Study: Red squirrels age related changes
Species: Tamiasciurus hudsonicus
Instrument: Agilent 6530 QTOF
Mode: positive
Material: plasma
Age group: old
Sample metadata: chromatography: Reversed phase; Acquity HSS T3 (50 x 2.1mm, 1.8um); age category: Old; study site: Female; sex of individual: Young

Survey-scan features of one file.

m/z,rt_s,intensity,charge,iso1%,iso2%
807.521,1439,5.7e3,2,90,-
715.576,1439,4.8e3,1,47,-
335.153,1440,5.4e3,1,19,-
821.521,1440,4.3e3,2,61,-
801.182,1440,3.3e3,-,-,-
419.740,1440,1.2e4,2,42,-
502.331,1440,1.0e4,1,33,9
738.511,1440,8.0e3,1,45,18
417.741,1440,6.7e3,2,51,-
285.133,1440,3.2e3,2,37,-
411.754,1440,2.6e3,2,46,-
864.507,1441,7.5e3,1,55,21
833.522,1441,4.2e3,2,92,-
760.495,1441,3.1e3,-,-,-
882.482,1441,7.2e3,1,51,-
828.531,1441,3.9e3,-,-,-
872.476,1441,3.7e3,1,71,80
829.011,1441,2.5e3,-,-,-
870.522,1442,9.4e3,1,54,-
615.263,1442,8.4e3,1,38,14
921.483,1442,4.2e3,1,88,38
872.486,1442,3.8e3,-,-,-
818.517,1442,3.0e3,-,-,-
901.725,1442,1.5e4,1,64,-
860.495,1442,1.1e4,1,50,48
671.574,1442,9.5e3,1,51,-
182.969,1442,6.3e3,-,-,-
133.930,1442,3.6e3,-,-,-
139.983,1442,2.8e3,-,-,-
874.778,1442,2.5e3,-,-,-
822.548,1442,2.5e3,-,-,-
877.725,1443,1.1e4,1,64,-
876.549,1443,8.4e3,1,54,-
854.567,1443,1.1e4,1,66,-
791.031,1443,3.7e3,-,-,-
589.247,1443,3.5e3,-,-,-
788.026,1443,2.6e3,1,64,-
816.552,1443,2.5e3,1,67,-
764.043,1444,4.4e3,2,119,-
476.315,1444,4.0e3,1,35,-
796.519,1444,3.4e3,2,63,-
770.020,1444,3.3e3,-,-,-
761.034,1444,8.6e3,2,102,-
787.532,1444,7.0e3,-,-,-
770.025,1444,4.7e3,-,-,-
749.038,1444,4.7e3,2,108,-
770.539,1444,4.0e3,1,63,51
792.549,1445,6.6e3,-,-,-
793.546,1445,6.2e3,-,-,-
752.038,1445,3.5e3,2,140,-
776.577,1445,7.0e3,-,-,-
184.073,1445,3.6e3,-,-,-
379.754,1445,2.8e3,-,-,-
758.026,1445,2.8e3,-,-,-
798.507,1446,1.4e4,1,58,-
731.534,1446,1.4e4,2,77,-
401.763,1446,1.2e4,2,44,-
731.034,1446,4.9e3,-,-,-
392.763,1446,2.6e3,2,76,-
381.251,1446,8.3e3,2,47,-
728.555,1446,7.0e3,1,27,-
399.763,1446,5.8e3,2,50,-
397.263,1446,4.9e3,-,-,-
728.028,1446,4.0e3,-,-,-
379.252,1447,6.0e3,-,-,-
786.041,1447,4.1e3,2,109,-
844.510,1447,3.0e3,1,77,-
741.536,1447,2.6e3,-,-,-
434.761,1447,5.5e3,2,64,-
795.029,1447,2.8e3,2,137,-
373.262,1447,2.7e3,2,42,-
824.578,1448,3.9e3,-,-,-
785.526,1448,2.5e3,-,-,-
671.574,1448,4.2e3,-,-,-
901.726,1448,4.0e3,1,76,-
784.538,1448,3.5e3,-,-,-
777.048,1448,3.3e3,2,127,-
774.043,1449,7.1e3,2,109,-
403.754,1449,4.1e3,2,52,-
896.538,1449,3.8e3,-,-,-
890.521,1449,3.3e3,1,61,-
641.279,1449,2.9e3,-,-,-
526.330,1449,2.5e3,1,34,-
825.548,1449,9.6e3,2,96,-
431.749,1449,8.9e3,2,49,-
615.263,1449,5.2e3,1,36,-
834.537,1449,4.9e3,2,91,-
432.749,1449,4.8e3,2,44,-
783.028,1449,4.2e3,1,77,-
908.496,1449,3.7e3,-,-,-
827.041,1449,2.6e3,-,-,-
528.346,1449,2.5e3,-,-,-
837.532,1449,2.5e3,2,80,-
809.570,1450,1.6e4,-,-,-
502.331,1450,9.4e3,1,30,-
804.039,1450,5.9e3,1,39,29
810.028,1450,4.8e3,-,-,-
816.547,1450,4.4e3,1,52,-
361.168,1450,4.0e3,-,-,-
430.749,1450,3.9e3,-,-,-
